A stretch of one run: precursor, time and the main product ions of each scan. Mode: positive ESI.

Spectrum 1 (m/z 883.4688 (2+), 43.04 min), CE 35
| m/z | rel. int. |
|---|---|
| 530.449 | 4 |
| 652.621 | 39 |
| 653.478 | 6 |
| 707.399 | 10 |
| 708.394 | 6 |
| 733.976 | 33 |
| 734.654 | 32 |
| 762.348 | 8 |
| 783.548 | 15 |
| 801.712 | 5 |
| 810.662 | 8 |
| 1059.585 | 30 |
| 1060.618 | 22 |
| 1061.732 | 7 |
| 1224.633 | 5 |
| 1303.680 | 38 |
| 1304.729 | 29 |
| 1305.796 | 14 |
| 1467.808 | 4 |
| 1522.832 | 100 |
| 1523.816 | 87 |
| 1524.848 | 34 |

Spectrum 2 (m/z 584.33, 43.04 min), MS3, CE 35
| m/z | rel. int. |
|---|---|
| 249.108 | 3 |
| 277.202 | 3 |
| 428.694 | 4 |
| 437.276 | 30 |
| 446.351 | 6 |
| 508.118 | 4 |
| 518.955 | 22 |
| 520.682 | 3 |
| 526.043 | 11 |
| 527.909 | 33 |
| 533.379 | 5 |
| 534.798 | 29 |
| 542.387 | 24 |
| 543.520 | 6 |
| 548.222 | 8 |
| 552.314 | 5 |
| 557.449 | 33 |
| 561.360 | 36 |
| 566.400 | 63 |
| 567.044 | 10 |
| 570.404 | 100 |
| 575.364 | 62 |

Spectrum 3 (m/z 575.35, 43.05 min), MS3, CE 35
| m/z | rel. int. |
|---|---|
| 249.270 | 19 |
| 395.885 | 7 |
| 437.318 | 82 |
| 444.357 | 9 |
| 452.775 | 7 |
| 470.168 | 6 |
| 478.513 | 6 |
| 493.972 | 12 |
| 495.856 | 5 |
| 500.893 | 17 |
| 502.127 | 8 |
| 502.849 | 5 |
| 511.332 | 13 |
| 518.954 | 52 |
| 525.959 | 41 |
| 528.538 | 14 |
| 542.458 | 94 |
| 543.598 | 25 |
| 548.682 | 11 |
| 557.383 | 59 |
| 561.408 | 100 |
| 566.604 | 18 |

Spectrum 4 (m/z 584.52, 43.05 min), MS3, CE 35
| m/z | rel. int. |
|---|---|
| 437.260 | 22 |
| 446.535 | 8 |
| 501.212 | 10 |
| 502.227 | 8 |
| 502.844 | 7 |
| 511.240 | 9 |
| 519.119 | 28 |
| 526.185 | 9 |
| 528.002 | 52 |
| 534.945 | 46 |
| 542.638 | 29 |
| 543.409 | 14 |
| 552.543 | 11 |
| 557.367 | 21 |
| 557.994 | 8 |
| 561.457 | 45 |
| 562.134 | 12 |
| 566.370 | 52 |
| 567.028 | 41 |
| 570.452 | 78 |
| 571.084 | 31 |
| 575.565 | 100 |

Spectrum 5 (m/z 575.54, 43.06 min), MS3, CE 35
| m/z | rel. int. |
|---|---|
| 248.973 | 17 |
| 428.705 | 14 |
| 437.413 | 100 |
| 446.378 | 9 |
| 470.654 | 9 |
| 490.012 | 11 |
| 500.680 | 18 |
| 503.690 | 10 |
| 510.461 | 13 |
| 513.315 | 11 |
| 516.741 | 8 |
| 518.800 | 53 |
| 525.885 | 95 |
| 542.488 | 96 |
| 543.150 | 50 |
| 543.846 | 22 |
| 548.546 | 9 |
| 552.366 | 10 |
| 557.492 | 71 |
| 561.456 | 64 |
| 562.102 | 50 |
| 566.611 | 44 |

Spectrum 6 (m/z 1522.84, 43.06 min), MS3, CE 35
| m/z | rel. int. |
|---|---|
| 616.474 | 6 |
| 657.316 | 6 |
| 718.223 | 6 |
| 999.986 | 6 |
| 1018.418 | 6 |
| 1098.233 | 6 |
| 1115.771 | 28 |
| 1119.062 | 6 |
| 1250.787 | 13 |
| 1260.705 | 7 |
| 1278.513 | 21 |
| 1359.731 | 15 |
| 1390.730 | 8 |
| 1407.901 | 6 |
| 1409.773 | 12 |
| 1425.460 | 6 |
| 1474.853 | 12 |
| 1486.484 | 7 |
| 1487.648 | 6 |
| 1494.801 | 39 |
| 1504.711 | 100 |
| 1505.849 | 29 |

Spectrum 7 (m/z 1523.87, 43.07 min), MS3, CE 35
| m/z | rel. int. |
|---|---|
| 599.727 | 10 |
| 915.613 | 10 |
| 982.144 | 11 |
| 1115.261 | 12 |
| 1116.656 | 18 |
| 1129.297 | 11 |
| 1218.549 | 11 |
| 1244.575 | 9 |
| 1261.658 | 13 |
| 1279.847 | 41 |
| 1332.916 | 12 |
| 1341.001 | 13 |
| 1359.888 | 29 |
| 1396.459 | 13 |
| 1409.811 | 10 |
| 1424.797 | 22 |
| 1478.955 | 11 |
| 1494.959 | 78 |
| 1495.946 | 47 |
| 1504.886 | 57 |
| 1505.788 | 100 |
| 1506.905 | 91 |

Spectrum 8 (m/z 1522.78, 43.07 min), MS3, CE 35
| m/z | rel. int. |
|---|---|
| 816.635 | 9 |
| 943.742 | 6 |
| 998.424 | 5 |
| 1016.675 | 11 |
| 1023.748 | 9 |
| 1060.669 | 6 |
| 1115.617 | 39 |
| 1124.591 | 7 |
| 1147.855 | 8 |
| 1260.610 | 11 |
| 1278.773 | 38 |
| 1359.740 | 51 |
| 1423.788 | 24 |
| 1435.685 | 6 |
| 1460.760 | 11 |
| 1476.916 | 32 |
| 1487.003 | 9 |
| 1488.069 | 10 |
| 1492.935 | 10 |
| 1494.889 | 71 |
| 1504.756 | 100 |
| 1505.850 | 55 |

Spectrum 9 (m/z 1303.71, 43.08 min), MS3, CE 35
| m/z | rel. int. |
|---|---|
| 502.472 | 4 |
| 695.532 | 4 |
| 746.579 | 5 |
| 816.185 | 7 |
| 816.811 | 9 |
| 860.483 | 8 |
| 913.554 | 5 |
| 947.565 | 4 |
| 1025.276 | 3 |
| 1032.579 | 6 |
| 1042.386 | 18 |
| 1059.588 | 37 |
| 1060.676 | 100 |
| 1157.716 | 5 |
| 1286.215 | 15 |
| 1286.890 | 14 |

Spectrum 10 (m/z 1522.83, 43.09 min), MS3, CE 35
| m/z | rel. int. |
|---|---|
| 878.428 | 8 |
| 903.567 | 10 |
| 1043.912 | 7 |
| 1097.663 | 8 |
| 1115.644 | 16 |
| 1147.520 | 7 |
| 1226.718 | 8 |
| 1232.967 | 7 |
| 1242.801 | 7 |
| 1260.712 | 13 |
| 1262.640 | 8 |
| 1278.674 | 22 |
| 1359.807 | 38 |
| 1395.876 | 7 |
| 1409.954 | 13 |
| 1423.674 | 18 |
| 1475.211 | 8 |
| 1476.463 | 15 |
| 1487.767 | 8 |
| 1494.803 | 57 |
| 1504.898 | 100 |
| 1505.772 | 49 |

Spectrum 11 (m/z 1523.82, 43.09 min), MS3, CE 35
| m/z | rel. int. |
|---|---|
| 616.426 | 8 |
| 999.775 | 10 |
| 1098.480 | 8 |
| 1115.632 | 16 |
| 1242.571 | 9 |
| 1260.566 | 15 |
| 1278.778 | 29 |
| 1279.679 | 16 |
| 1359.786 | 16 |
| 1360.867 | 15 |
| 1391.615 | 8 |
| 1408.727 | 9 |
| 1423.589 | 10 |
| 1424.765 | 18 |
| 1476.938 | 9 |
| 1477.822 | 22 |
| 1487.779 | 13 |
| 1494.821 | 37 |
| 1495.839 | 45 |
| 1504.765 | 87 |
| 1505.776 | 100 |
| 1506.874 | 27 |

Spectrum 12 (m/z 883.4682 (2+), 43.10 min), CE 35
| m/z | rel. int. |
|---|---|
| 652.643 | 26 |
| 695.458 | 3 |
| 707.430 | 9 |
| 725.374 | 4 |
| 734.169 | 42 |
| 762.237 | 5 |
| 783.728 | 10 |
| 810.589 | 6 |
| 811.269 | 4 |
| 866.135 | 3 |
| 1059.648 | 27 |
| 1060.702 | 12 |
| 1223.680 | 5 |
| 1303.666 | 36 |
| 1304.676 | 19 |
| 1466.729 | 5 |
| 1522.799 | 100 |
| 1523.845 | 70 |

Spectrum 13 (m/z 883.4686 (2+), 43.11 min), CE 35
| m/z | rel. int. |
|---|---|
| 652.440 | 14 |
| 707.377 | 7 |
| 733.964 | 27 |
| 761.720 | 5 |
| 783.488 | 5 |
| 810.487 | 5 |
| 1059.603 | 23 |
| 1060.630 | 6 |
| 1223.591 | 7 |
| 1303.689 | 38 |
| 1522.786 | 100 |
| 1523.909 | 8 |

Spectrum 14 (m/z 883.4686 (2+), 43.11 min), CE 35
| m/z | rel. int. |
|---|---|
| 463.255 | 5 |
| 652.432 | 14 |
| 653.119 | 24 |
| 689.364 | 4 |
| 695.345 | 4 |
| 707.433 | 14 |
| 708.529 | 6 |
| 733.999 | 31 |
| 734.730 | 32 |
| 762.018 | 7 |
| 783.809 | 10 |
| 810.572 | 9 |
| 811.455 | 5 |
| 1059.601 | 31 |
| 1060.650 | 22 |
| 1061.668 | 8 |
| 1303.716 | 42 |
| 1304.723 | 33 |
| 1305.755 | 7 |
| 1522.828 | 100 |
| 1523.815 | 84 |
| 1524.895 | 33 |

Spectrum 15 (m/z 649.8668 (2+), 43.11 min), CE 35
| m/z | rel. int. |
|---|---|
| 525.787 | 3 |
| 534.857 | 22 |
| 566.394 | 4 |
| 567.386 | 7 |
| 570.393 | 10 |
| 575.364 | 33 |
| 584.331 | 100 |
| 631.902 | 7 |
| 732.412 | 9 |
| 905.567 | 6 |
| 1068.510 | 11 |

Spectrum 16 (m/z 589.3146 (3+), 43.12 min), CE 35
| m/z | rel. int. |
|---|---|
| 244.095 | 11 |
| 463.199 | 4 |
| 652.610 | 28 |
| 712.739 | 3 |
| 734.173 | 27 |
| 748.115 | 6 |
| 753.166 | 20 |
| 762.123 | 100 |
| 783.666 | 30 |
| 810.383 | 3 |

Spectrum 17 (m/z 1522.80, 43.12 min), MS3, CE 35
| m/z | rel. int. |
|---|---|
| 668.182 | 7 |
| 798.597 | 11 |
| 914.648 | 8 |
| 998.164 | 7 |
| 1087.671 | 7 |
| 1090.722 | 8 |
| 1115.627 | 29 |
| 1223.621 | 6 |
| 1261.009 | 7 |
| 1278.744 | 58 |
| 1359.771 | 17 |
| 1375.834 | 8 |
| 1391.875 | 6 |
| 1423.936 | 10 |
| 1476.748 | 7 |
| 1477.718 | 11 |
| 1486.696 | 7 |
| 1487.548 | 8 |
| 1492.929 | 14 |
| 1494.714 | 44 |
| 1504.798 | 100 |
| 1505.697 | 42 |

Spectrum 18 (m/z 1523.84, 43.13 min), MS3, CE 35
| m/z | rel. int. |
|---|---|
| 988.924 | 11 |
| 1098.270 | 13 |
| 1115.732 | 26 |
| 1116.786 | 12 |
| 1242.579 | 20 |
| 1260.488 | 19 |
| 1261.516 | 16 |
| 1278.719 | 26 |
| 1279.804 | 28 |
| 1359.698 | 13 |
| 1360.954 | 16 |
| 1391.520 | 13 |
| 1409.742 | 12 |
| 1423.859 | 20 |
| 1424.920 | 12 |
| 1477.838 | 11 |
| 1478.971 | 13 |
| 1494.646 | 57 |
| 1495.778 | 50 |
| 1504.907 | 100 |
| 1505.793 | 85 |
| 1506.967 | 32 |

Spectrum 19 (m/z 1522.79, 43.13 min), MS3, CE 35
| m/z | rel. int. |
|---|---|
| 914.626 | 15 |
| 1016.559 | 14 |
| 1060.535 | 10 |
| 1115.815 | 26 |
| 1121.665 | 19 |
| 1205.723 | 9 |
| 1260.795 | 27 |
| 1278.260 | 12 |
| 1278.939 | 21 |
| 1359.915 | 42 |
| 1374.699 | 11 |
| 1380.789 | 10 |
| 1405.727 | 11 |
| 1423.482 | 9 |
| 1470.051 | 10 |
| 1476.307 | 21 |
| 1477.292 | 21 |
| 1487.052 | 15 |
| 1487.872 | 29 |
| 1494.862 | 100 |
| 1504.878 | 97 |
| 1506.006 | 59 |

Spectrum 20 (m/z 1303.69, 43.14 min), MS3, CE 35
| m/z | rel. int. |
|---|---|
| 695.441 | 6 |
| 703.393 | 8 |
| 746.326 | 4 |
| 781.428 | 3 |
| 816.573 | 24 |
| 843.307 | 3 |
| 860.734 | 5 |
| 905.334 | 6 |
| 947.598 | 8 |
| 1032.270 | 7 |
| 1042.749 | 30 |
| 1043.511 | 4 |
| 1044.161 | 5 |
| 1059.674 | 57 |
| 1060.657 | 100 |
| 1206.744 | 12 |
| 1285.060 | 8 |
| 1286.202 | 20 |
| 1286.986 | 16 |

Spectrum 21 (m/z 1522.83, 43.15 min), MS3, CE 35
| m/z | rel. int. |
|---|---|
| 816.323 | 9 |
| 900.548 | 6 |
| 903.677 | 9 |
| 914.461 | 7 |
| 1016.715 | 12 |
| 1060.610 | 6 |
| 1115.681 | 15 |
| 1242.920 | 6 |
| 1250.549 | 9 |
| 1278.674 | 33 |
| 1310.450 | 6 |
| 1359.853 | 10 |
| 1380.513 | 9 |
| 1405.736 | 13 |
| 1409.841 | 11 |
| 1423.773 | 21 |
| 1460.583 | 6 |
| 1476.704 | 11 |
| 1477.643 | 9 |
| 1494.936 | 54 |
| 1504.786 | 100 |
| 1505.758 | 36 |

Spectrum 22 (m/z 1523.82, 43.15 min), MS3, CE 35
| m/z | rel. int. |
|---|---|
| 799.309 | 11 |
| 816.380 | 8 |
| 1097.688 | 10 |
| 1115.323 | 15 |
| 1115.970 | 13 |
| 1116.653 | 11 |
| 1261.878 | 12 |
| 1278.981 | 37 |
| 1279.880 | 10 |
| 1342.423 | 8 |
| 1359.702 | 22 |
| 1409.723 | 21 |
| 1423.690 | 21 |
| 1424.635 | 14 |
| 1477.904 | 12 |
| 1478.781 | 8 |
| 1488.128 | 16 |
| 1494.804 | 41 |
| 1495.893 | 35 |
| 1504.785 | 77 |
| 1505.859 | 100 |
| 1506.762 | 29 |

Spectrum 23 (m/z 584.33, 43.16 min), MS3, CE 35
| m/z | rel. int. |
|---|---|
| 249.309 | 5 |
| 437.318 | 20 |
| 446.243 | 7 |
| 478.452 | 5 |
| 500.816 | 4 |
| 503.036 | 3 |
| 509.660 | 5 |
| 511.466 | 4 |
| 518.901 | 18 |
| 527.920 | 50 |
| 534.939 | 33 |
| 542.361 | 38 |
| 543.409 | 15 |
| 552.570 | 8 |
| 557.416 | 34 |
| 561.391 | 33 |
| 566.357 | 66 |
| 567.401 | 9 |
| 570.436 | 100 |
| 575.412 | 67 |
| 576.034 | 5 |

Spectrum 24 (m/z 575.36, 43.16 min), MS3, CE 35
| m/z | rel. int. |
|---|---|
| 281.649 | 11 |
| 339.070 | 15 |
| 404.318 | 7 |
| 437.326 | 100 |
| 461.614 | 18 |
| 485.658 | 10 |
| 500.768 | 13 |
| 502.256 | 6 |
| 509.309 | 8 |
| 513.088 | 7 |
| 518.865 | 70 |
| 525.803 | 90 |
| 528.510 | 39 |
| 533.951 | 11 |
| 534.916 | 6 |
| 542.289 | 82 |
| 543.512 | 25 |
| 548.845 | 19 |
| 552.400 | 44 |
| 557.384 | 96 |
| 561.404 | 82 |
| 566.432 | 14 |

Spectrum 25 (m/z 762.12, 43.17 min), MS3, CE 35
| m/z | rel. int. |
|---|---|
| 622.567 | 13 |
| 630.979 | 19 |
| 639.950 | 35 |
| 656.036 | 11 |
| 662.448 | 9 |
| 666.584 | 8 |
| 671.257 | 7 |
| 672.026 | 10 |
| 680.322 | 52 |
| 680.990 | 25 |
| 688.709 | 15 |
| 690.060 | 7 |
| 695.013 | 14 |
| 698.685 | 9 |
| 703.573 | 36 |
| 712.639 | 66 |
| 739.240 | 24 |
| 739.939 | 14 |
| 744.253 | 52 |
| 745.064 | 16 |
| 748.103 | 100 |
| 753.046 | 30 |

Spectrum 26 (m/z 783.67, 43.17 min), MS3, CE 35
| m/z | rel. int. |
|---|---|
| 244.257 | 18 |
| 315.115 | 4 |
| 448.257 | 4 |
| 643.906 | 4 |
| 652.572 | 100 |
| 653.581 | 5 |
| 654.218 | 4 |
| 662.211 | 5 |
| 696.651 | 10 |
| 734.180 | 10 |

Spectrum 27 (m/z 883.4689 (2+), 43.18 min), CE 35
| m/z | rel. int. |
|---|---|
| 652.409 | 16 |
| 707.447 | 7 |
| 733.919 | 26 |
| 762.000 | 3 |
| 783.537 | 6 |
| 810.457 | 5 |
| 1059.565 | 24 |
| 1060.571 | 6 |
| 1223.777 | 4 |
| 1303.655 | 36 |
| 1304.776 | 4 |
| 1409.782 | 4 |
| 1466.666 | 4 |
| 1522.768 | 100 |
| 1523.918 | 8 |

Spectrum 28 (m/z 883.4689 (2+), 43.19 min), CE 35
| m/z | rel. int. |
|---|---|
| 435.265 | 4 |
| 463.219 | 3 |
| 652.568 | 29 |
| 695.568 | 3 |
| 707.397 | 13 |
| 725.458 | 4 |
| 734.178 | 43 |
| 784.028 | 5 |
| 801.982 | 3 |
| 810.383 | 5 |
| 811.077 | 4 |
| 1059.560 | 28 |
| 1060.609 | 17 |
| 1223.558 | 4 |
| 1303.679 | 47 |
| 1304.738 | 24 |
| 1522.811 | 100 |
| 1523.808 | 67 |

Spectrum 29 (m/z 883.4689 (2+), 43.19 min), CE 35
| m/z | rel. int. |
|---|---|
| 463.149 | 6 |
| 652.644 | 36 |
| 653.485 | 5 |
| 707.390 | 11 |
| 708.532 | 5 |
| 725.565 | 5 |
| 733.952 | 33 |
| 734.651 | 29 |
| 762.101 | 7 |
| 784.047 | 6 |
| 810.701 | 11 |
| 1059.618 | 36 |
| 1060.606 | 22 |
| 1061.656 | 7 |
| 1303.725 | 49 |
| 1304.778 | 30 |
| 1305.703 | 10 |
| 1466.872 | 6 |
| 1505.774 | 5 |
| 1522.805 | 100 |
| 1523.763 | 91 |
| 1524.840 | 36 |

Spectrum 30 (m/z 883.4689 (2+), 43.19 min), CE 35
| m/z | rel. int. |
|---|---|
| 652.769 | 26 |
| 653.567 | 8 |
| 689.293 | 4 |
| 707.361 | 7 |
| 708.413 | 5 |
| 734.414 | 36 |
| 735.162 | 16 |
| 783.969 | 5 |
| 802.263 | 6 |
| 810.889 | 7 |
| 811.493 | 5 |
| 1059.619 | 13 |
| 1060.612 | 26 |
| 1061.656 | 12 |
| 1224.843 | 4 |
| 1303.867 | 15 |
| 1304.785 | 39 |
| 1305.798 | 13 |
| 1523.036 | 26 |
| 1523.864 | 100 |
| 1524.874 | 43 |
| 1525.909 | 12 |

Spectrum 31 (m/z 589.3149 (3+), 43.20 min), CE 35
| m/z | rel. int. |
|---|---|
| 244.148 | 8 |
| 463.193 | 4 |
| 530.444 | 4 |
| 652.529 | 26 |
| 734.079 | 26 |
| 748.022 | 6 |
| 753.110 | 15 |
| 762.048 | 100 |
| 783.553 | 27 |

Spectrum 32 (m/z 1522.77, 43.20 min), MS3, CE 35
| m/z | rel. int. |
|---|---|
| 746.554 | 9 |
| 877.442 | 9 |
| 998.605 | 12 |
| 999.708 | 6 |
| 1115.758 | 19 |
| 1223.535 | 6 |
| 1226.553 | 6 |
| 1232.594 | 7 |
| 1278.688 | 44 |
| 1341.896 | 9 |
| 1359.768 | 20 |
| 1380.177 | 9 |
| 1391.451 | 7 |
| 1407.672 | 10 |
| 1409.723 | 9 |
| 1424.023 | 17 |
| 1476.959 | 11 |
| 1477.923 | 7 |
| 1487.733 | 15 |
| 1494.765 | 47 |
| 1504.846 | 100 |
| 1505.928 | 40 |

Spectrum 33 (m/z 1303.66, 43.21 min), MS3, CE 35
| m/z | rel. int. |
|---|---|
| 695.504 | 6 |
| 746.517 | 8 |
| 816.581 | 15 |
| 843.535 | 6 |
| 860.441 | 6 |
| 905.525 | 4 |
| 929.568 | 4 |
| 947.521 | 4 |
| 1041.474 | 3 |
| 1042.632 | 24 |
| 1043.716 | 14 |
| 1059.536 | 43 |
| 1060.642 | 100 |
| 1285.768 | 11 |
| 1286.786 | 39 |

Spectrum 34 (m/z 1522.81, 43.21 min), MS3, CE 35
| m/z | rel. int. |
|---|---|
| 947.430 | 11 |
| 1016.907 | 8 |
| 1060.650 | 8 |
| 1083.556 | 19 |
| 1115.784 | 21 |
| 1163.902 | 11 |
| 1177.553 | 9 |
| 1208.917 | 10 |
| 1223.694 | 8 |
| 1260.769 | 20 |
| 1278.849 | 41 |
| 1310.713 | 14 |
| 1359.632 | 54 |
| 1391.718 | 10 |
| 1405.940 | 10 |
| 1423.603 | 12 |
| 1461.231 | 8 |
| 1477.689 | 13 |
| 1486.879 | 12 |
| 1494.713 | 90 |
| 1504.734 | 100 |
| 1505.769 | 46 |

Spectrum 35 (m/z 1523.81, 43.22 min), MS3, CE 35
| m/z | rel. int. |
|---|---|
| 816.366 | 7 |
| 1060.560 | 7 |
| 1113.778 | 7 |
| 1115.831 | 15 |
| 1116.716 | 24 |
| 1260.995 | 12 |
| 1262.159 | 8 |
| 1263.158 | 7 |
| 1278.807 | 15 |
| 1279.797 | 10 |
| 1359.749 | 15 |
| 1360.798 | 21 |
| 1391.839 | 7 |
| 1409.289 | 10 |
| 1423.946 | 8 |
| 1476.852 | 9 |
| 1478.029 | 20 |
| 1494.776 | 73 |
| 1495.912 | 23 |
| 1504.724 | 85 |
| 1505.908 | 100 |
| 1506.841 | 21 |

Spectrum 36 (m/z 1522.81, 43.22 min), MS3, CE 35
| m/z | rel. int. |
|---|---|
| 616.436 | 9 |
| 751.629 | 7 |
| 816.673 | 9 |
| 1060.826 | 7 |
| 1097.543 | 7 |
| 1115.692 | 29 |
| 1217.577 | 9 |
| 1242.799 | 6 |
| 1260.519 | 16 |
| 1261.601 | 6 |
| 1262.745 | 7 |
| 1278.580 | 23 |
| 1322.783 | 8 |
| 1359.854 | 18 |
| 1409.566 | 9 |
| 1423.646 | 15 |
| 1474.981 | 7 |
| 1476.878 | 6 |
| 1477.977 | 13 |
| 1494.797 | 64 |
| 1504.756 | 100 |
| 1505.885 | 50 |

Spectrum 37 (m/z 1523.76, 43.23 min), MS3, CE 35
| m/z | rel. int. |
|---|---|
| 763.175 | 8 |
| 961.625 | 7 |
| 1016.534 | 7 |
| 1115.793 | 16 |
| 1158.850 | 6 |
| 1261.992 | 12 |
| 1278.472 | 10 |
| 1279.281 | 12 |
| 1279.900 | 15 |
| 1305.973 | 8 |
| 1391.564 | 9 |
| 1424.349 | 18 |
| 1477.746 | 23 |
| 1478.728 | 12 |
| 1486.809 | 7 |
| 1487.693 | 12 |
| 1488.853 | 7 |
| 1494.741 | 52 |
| 1495.764 | 40 |
| 1504.863 | 70 |
| 1505.913 | 100 |
| 1506.799 | 32 |

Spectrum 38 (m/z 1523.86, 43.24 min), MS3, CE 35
| m/z | rel. int. |
|---|---|
| 1017.493 | 7 |
| 1116.137 | 6 |
| 1116.784 | 16 |
| 1262.918 | 9 |
| 1263.997 | 6 |
| 1279.590 | 25 |
| 1359.847 | 10 |
| 1360.768 | 18 |
| 1406.781 | 9 |
| 1409.758 | 9 |
| 1424.107 | 13 |
| 1424.845 | 13 |
| 1477.765 | 10 |
| 1478.672 | 10 |
| 1487.748 | 7 |
| 1488.774 | 15 |
| 1493.894 | 11 |
| 1494.892 | 17 |
| 1495.866 | 65 |
| 1505.055 | 14 |
| 1505.855 | 100 |
| 1506.909 | 45 |

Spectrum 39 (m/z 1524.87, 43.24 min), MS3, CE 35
| m/z | rel. int. |
|---|---|
| 1098.762 | 8 |
| 1116.756 | 29 |
| 1261.659 | 16 |
| 1278.726 | 12 |
| 1279.738 | 24 |
| 1280.766 | 8 |
| 1342.776 | 11 |
| 1360.615 | 13 |
| 1361.825 | 9 |
| 1392.572 | 7 |
| 1410.438 | 9 |
| 1424.752 | 11 |
| 1425.780 | 13 |
| 1477.955 | 13 |
| 1478.901 | 11 |
| 1479.926 | 9 |
| 1487.631 | 8 |
| 1495.668 | 74 |
| 1496.838 | 44 |
| 1505.772 | 70 |
| 1506.823 | 100 |
| 1507.926 | 24 |

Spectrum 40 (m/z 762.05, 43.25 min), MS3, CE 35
| m/z | rel. int. |
|---|---|
| 558.356 | 12 |
| 616.572 | 10 |
| 621.981 | 23 |
| 631.030 | 32 |
| 639.958 | 35 |
| 647.206 | 8 |
| 662.534 | 11 |
| 671.775 | 18 |
| 680.450 | 59 |
| 688.642 | 11 |
| 694.723 | 7 |
| 696.459 | 8 |
| 703.556 | 31 |
| 712.590 | 71 |
| 738.821 | 7 |
| 739.462 | 29 |
| 744.087 | 47 |
| 744.883 | 7 |
| 748.171 | 100 |
| 749.422 | 7 |
| 752.926 | 29 |
| 753.590 | 7 |

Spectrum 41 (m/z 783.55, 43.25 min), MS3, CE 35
| m/z | rel. int. |
|---|---|
| 244.125 | 7 |
| 365.328 | 5 |
| 479.057 | 5 |
| 530.434 | 12 |
| 652.513 | 100 |
| 653.506 | 7 |
| 696.530 | 5 |
| 701.847 | 8 |
| 710.611 | 7 |
| 746.444 | 5 |
| 766.207 | 8 |

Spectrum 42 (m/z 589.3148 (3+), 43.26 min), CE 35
| m/z | rel. int. |
|---|---|
| 244.082 | 16 |
| 300.063 | 3 |
| 463.143 | 6 |
| 530.557 | 4 |
| 652.651 | 39 |
| 662.219 | 3 |
| 705.746 | 4 |
| 712.498 | 4 |
| 734.171 | 38 |
| 748.179 | 9 |
| 752.941 | 11 |
| 753.590 | 18 |
| 761.925 | 100 |
| 762.541 | 57 |
| 783.684 | 46 |
| 810.684 | 8 |

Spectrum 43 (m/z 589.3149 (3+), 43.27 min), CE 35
| m/z | rel. int. |
|---|---|
| 244.224 | 10 |
| 463.118 | 3 |
| 652.532 | 22 |
| 734.066 | 27 |
| 752.882 | 8 |
| 753.656 | 8 |
| 762.107 | 100 |
| 783.573 | 34 |
| 810.683 | 8 |

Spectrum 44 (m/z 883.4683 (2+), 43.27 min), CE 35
| m/z | rel. int. |
|---|---|
| 652.809 | 24 |
| 653.513 | 13 |
| 707.452 | 5 |
| 708.420 | 5 |
| 734.346 | 32 |
| 735.093 | 17 |
| 784.034 | 11 |
| 810.860 | 5 |
| 811.586 | 5 |
| 866.599 | 5 |
| 1059.513 | 10 |
| 1060.613 | 24 |
| 1061.683 | 11 |
| 1303.660 | 13 |
| 1304.719 | 38 |
| 1305.756 | 14 |
| 1467.915 | 4 |
| 1505.811 | 4 |
| 1522.904 | 21 |
| 1523.828 | 100 |
| 1524.836 | 56 |
| 1525.932 | 13 |

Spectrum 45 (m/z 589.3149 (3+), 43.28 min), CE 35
| m/z | rel. int. |
|---|---|
| 244.089 | 16 |
| 300.116 | 5 |
| 463.180 | 7 |
| 522.718 | 5 |
| 530.388 | 6 |
| 652.450 | 29 |
| 653.137 | 21 |
| 680.436 | 3 |
| 705.580 | 4 |
| 713.114 | 6 |
| 734.206 | 42 |
| 735.061 | 6 |
| 748.268 | 9 |
| 753.209 | 27 |
| 753.988 | 7 |
| 761.985 | 100 |
| 762.633 | 90 |
| 763.552 | 4 |
| 783.452 | 27 |
| 784.078 | 33 |
| 810.478 | 5 |
| 811.301 | 4 |

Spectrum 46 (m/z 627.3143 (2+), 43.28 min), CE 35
| m/z | rel. int. |
|---|---|
| 245.171 | 18 |
| 489.250 | 22 |
| 553.712 | 6 |
| 554.323 | 4 |
| 560.289 | 15 |
| 694.405 | 25 |
| 765.470 | 51 |
| 766.399 | 4 |
| 1009.558 | 100 |
| 1010.631 | 20 |

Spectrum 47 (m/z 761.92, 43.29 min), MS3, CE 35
| m/z | rel. int. |
|---|---|
| 508.831 | 11 |
| 522.297 | 12 |
| 622.061 | 13 |
| 630.716 | 11 |
| 631.537 | 8 |
| 632.272 | 7 |
| 639.797 | 25 |
| 640.445 | 14 |
| 666.239 | 8 |
| 671.407 | 18 |
| 680.581 | 100 |
| 689.160 | 7 |
| 694.359 | 20 |
| 703.492 | 48 |
| 704.516 | 16 |
| 712.383 | 67 |
| 738.978 | 19 |
| 743.855 | 20 |
| 744.477 | 32 |
| 746.264 | 7 |
| 747.987 | 81 |
| 752.993 | 28 |

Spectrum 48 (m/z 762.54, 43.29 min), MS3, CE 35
| m/z | rel. int. |
|---|---|
| 590.407 | 8 |
| 618.042 | 9 |
| 626.303 | 9 |
| 630.858 | 20 |
| 631.671 | 8 |
| 639.998 | 45 |
| 661.966 | 9 |
| 671.711 | 13 |
| 680.339 | 38 |
| 680.983 | 32 |
| 688.826 | 16 |
| 694.744 | 17 |
| 703.701 | 72 |
| 712.382 | 47 |
| 713.081 | 43 |
| 730.178 | 10 |
| 739.214 | 54 |
| 744.162 | 63 |
| 745.065 | 15 |
| 748.103 | 100 |
| 752.886 | 27 |
| 753.507 | 33 |

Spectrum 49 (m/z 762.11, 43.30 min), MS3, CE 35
| m/z | rel. int. |
|---|---|
| 245.011 | 10 |
| 558.257 | 10 |
| 609.014 | 17 |
| 618.516 | 15 |
| 631.041 | 61 |
| 640.620 | 12 |
| 652.883 | 11 |
| 663.266 | 9 |
| 666.517 | 13 |
| 671.904 | 17 |
| 680.591 | 25 |
| 688.372 | 17 |
| 703.740 | 95 |
| 712.512 | 46 |
| 731.601 | 17 |
| 739.305 | 54 |
| 739.909 | 19 |
| 744.151 | 21 |
| 744.754 | 12 |
| 747.996 | 100 |
| 753.193 | 29 |
| 753.905 | 15 |

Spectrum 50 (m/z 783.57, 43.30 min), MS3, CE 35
| m/z | rel. int. |
|---|---|
| 244.257 | 18 |
| 245.310 | 3 |
| 360.341 | 3 |
| 425.437 | 4 |
| 444.385 | 4 |
| 507.412 | 25 |
| 530.481 | 43 |
| 579.556 | 8 |
| 644.357 | 17 |
| 652.343 | 100 |
| 653.056 | 45 |
| 653.825 | 3 |
| 661.861 | 10 |
| 701.368 | 14 |
| 719.511 | 6 |
| 733.873 | 9 |
| 735.579 | 5 |

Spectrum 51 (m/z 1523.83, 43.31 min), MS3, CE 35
| m/z | rel. int. |
|---|---|
| 914.186 | 7 |
| 999.772 | 7 |
| 1115.727 | 17 |
| 1116.725 | 19 |
| 1261.914 | 13 |
| 1278.494 | 7 |
| 1279.797 | 32 |
| 1359.725 | 11 |
| 1360.512 | 11 |
| 1392.738 | 9 |
| 1406.655 | 8 |
| 1410.896 | 10 |
| 1424.762 | 19 |
| 1477.591 | 10 |
| 1478.892 | 17 |
| 1487.689 | 9 |
| 1488.846 | 8 |
| 1494.354 | 15 |
| 1495.863 | 61 |
| 1504.745 | 18 |
| 1505.809 | 100 |
| 1506.830 | 47 |

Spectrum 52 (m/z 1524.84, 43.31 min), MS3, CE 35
| m/z | rel. int. |
|---|---|
| 859.746 | 9 |
| 999.769 | 10 |
| 1116.581 | 21 |
| 1261.623 | 12 |
| 1278.790 | 11 |
| 1279.551 | 22 |
| 1280.378 | 16 |
| 1360.751 | 37 |
| 1374.909 | 11 |
| 1424.387 | 17 |
| 1425.109 | 10 |
| 1425.897 | 13 |
| 1462.340 | 9 |
| 1477.738 | 9 |
| 1478.624 | 11 |
| 1493.996 | 13 |
| 1495.349 | 11 |
| 1496.017 | 60 |
| 1496.944 | 23 |
| 1505.846 | 98 |
| 1506.874 | 100 |
| 1507.879 | 20 |

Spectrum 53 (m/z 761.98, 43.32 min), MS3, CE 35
| m/z | rel. int. |
|---|---|
| 490.774 | 9 |
| 565.340 | 10 |
| 573.359 | 11 |
| 614.481 | 9 |
| 631.002 | 29 |
| 639.982 | 29 |
| 653.573 | 13 |
| 656.516 | 16 |
| 671.465 | 14 |
| 672.231 | 19 |
| 680.304 | 63 |
| 681.145 | 15 |
| 689.190 | 9 |
| 694.823 | 13 |
| 703.504 | 25 |
| 705.243 | 16 |
| 712.581 | 21 |
| 722.982 | 11 |
| 735.434 | 9 |
| 739.497 | 25 |
| 744.380 | 26 |
| 748.153 | 100 |

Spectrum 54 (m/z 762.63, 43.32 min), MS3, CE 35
| m/z | rel. int. |
|---|---|
| 590.255 | 11 |
| 591.030 | 19 |
| 622.685 | 13 |
| 631.086 | 26 |
| 632.183 | 13 |
| 640.027 | 53 |
| 666.762 | 16 |
| 679.700 | 15 |
| 680.697 | 100 |
| 681.556 | 14 |
| 688.526 | 18 |
| 699.001 | 14 |
| 703.629 | 73 |
| 704.785 | 16 |
| 712.633 | 95 |
| 738.847 | 16 |
| 739.834 | 12 |
| 744.152 | 55 |
| 745.160 | 13 |
| 748.284 | 75 |
| 749.205 | 11 |
| 753.240 | 45 |

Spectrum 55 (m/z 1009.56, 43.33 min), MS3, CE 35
| m/z | rel. int. |
|---|---|
| 392.439 | 4 |
| 403.232 | 5 |
| 578.375 | 9 |
| 666.648 | 7 |
| 677.419 | 12 |
| 692.391 | 4 |
| 694.486 | 13 |
| 726.446 | 3 |
| 737.601 | 8 |
| 748.523 | 23 |
| 765.424 | 35 |
| 820.650 | 3 |
| 841.742 | 5 |
| 846.457 | 7 |
| 862.634 | 6 |
| 901.496 | 3 |
| 931.551 | 3 |
| 963.327 | 7 |
| 981.533 | 100 |
| 991.536 | 68 |
| 992.475 | 7 |
| 1004.015 | 5 |

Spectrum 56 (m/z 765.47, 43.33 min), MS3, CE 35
| m/z | rel. int. |
|---|---|
| 298.338 | 7 |
| 392.447 | 4 |
| 403.504 | 20 |
| 465.461 | 6 |
| 503.662 | 4 |
| 508.353 | 8 |
| 517.568 | 11 |
| 557.978 | 7 |
| 595.253 | 11 |
| 666.622 | 15 |
| 678.810 | 21 |
| 693.493 | 16 |
| 694.350 | 21 |
| 711.474 | 11 |
| 730.718 | 12 |
| 737.539 | 89 |
| 747.652 | 100 |
| 748.475 | 19 |

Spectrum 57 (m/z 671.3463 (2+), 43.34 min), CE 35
| m/z | rel. int. |
|---|---|
| 255.051 | 3 |
| 300.226 | 10 |
| 418.180 | 4 |
| 435.212 | 6 |
| 463.249 | 14 |
| 522.035 | 18 |
| 571.333 | 9 |
| 635.391 | 30 |
| 636.513 | 6 |
| 707.383 | 19 |
| 708.355 | 3 |
| 879.430 | 100 |
| 880.488 | 19 |
| 1042.545 | 23 |
| 1043.646 | 6 |
| 1141.622 | 5 |

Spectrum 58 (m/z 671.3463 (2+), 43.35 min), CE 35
| m/z | rel. int. |
|---|---|
| 255.067 | 3 |
| 300.110 | 11 |
| 418.149 | 4 |
| 435.313 | 5 |
| 440.533 | 4 |
| 463.129 | 17 |
| 464.189 | 5 |
| 521.995 | 26 |
| 571.462 | 13 |
| 635.349 | 32 |
| 636.465 | 6 |
| 707.410 | 20 |
| 708.498 | 6 |
| 782.525 | 4 |
| 879.446 | 100 |
| 880.564 | 41 |
| 1042.539 | 25 |
| 1043.544 | 16 |

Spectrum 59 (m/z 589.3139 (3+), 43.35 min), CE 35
| m/z | rel. int. |
|---|---|
| 201.069 | 3 |
| 244.139 | 7 |
| 463.173 | 5 |
| 652.624 | 26 |
| 712.755 | 5 |
| 734.110 | 25 |
| 752.942 | 7 |
| 753.621 | 12 |
| 762.122 | 100 |
| 763.021 | 9 |
| 783.637 | 23 |
| 810.662 | 4 |

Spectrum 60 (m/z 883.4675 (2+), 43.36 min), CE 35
| m/z | rel. int. |
|---|---|
| 652.855 | 25 |
| 653.600 | 8 |
| 707.353 | 6 |
| 708.486 | 4 |
| 734.401 | 38 |
| 735.157 | 15 |
| 762.634 | 6 |
| 784.511 | 5 |
| 811.166 | 13 |
| 922.701 | 8 |
| 1059.691 | 11 |
| 1060.624 | 19 |
| 1061.757 | 10 |
| 1062.607 | 5 |
| 1303.600 | 10 |
| 1304.689 | 29 |
| 1305.715 | 24 |
| 1306.768 | 7 |
| 1523.098 | 22 |
| 1523.891 | 100 |
| 1524.851 | 63 |
| 1525.949 | 23 |

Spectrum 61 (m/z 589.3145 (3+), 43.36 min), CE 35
| m/z | rel. int. |
|---|---|
| 200.943 | 4 |
| 244.112 | 12 |
| 463.222 | 4 |
| 652.415 | 20 |
| 653.040 | 7 |
| 661.655 | 3 |
| 712.440 | 4 |
| 733.887 | 15 |
| 734.596 | 7 |
| 747.980 | 4 |
| 753.285 | 12 |
| 762.053 | 100 |
| 783.618 | 53 |
| 810.648 | 8 |

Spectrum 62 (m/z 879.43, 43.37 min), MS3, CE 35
| m/z | rel. int. |
|---|---|
| 502.451 | 7 |
| 627.303 | 3 |
| 635.411 | 100 |
| 746.502 | 23 |

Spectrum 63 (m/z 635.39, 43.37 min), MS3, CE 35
| m/z | rel. int. |
|---|---|
| 235.303 | 4 |
| 253.174 | 10 |
| 271.214 | 13 |
| 337.369 | 5 |
| 365.312 | 9 |
| 456.372 | 24 |
| 474.454 | 8 |
| 481.362 | 17 |
| 502.305 | 100 |
| 503.146 | 14 |
| 520.399 | 14 |
| 538.422 | 9 |

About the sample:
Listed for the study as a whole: food metagenome, blank sample
Acquired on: LTQ-FT (Thermo Fisher Scientific)
Sample: organism: food metagenome; food: Lactic acid bacteria beverages
Project: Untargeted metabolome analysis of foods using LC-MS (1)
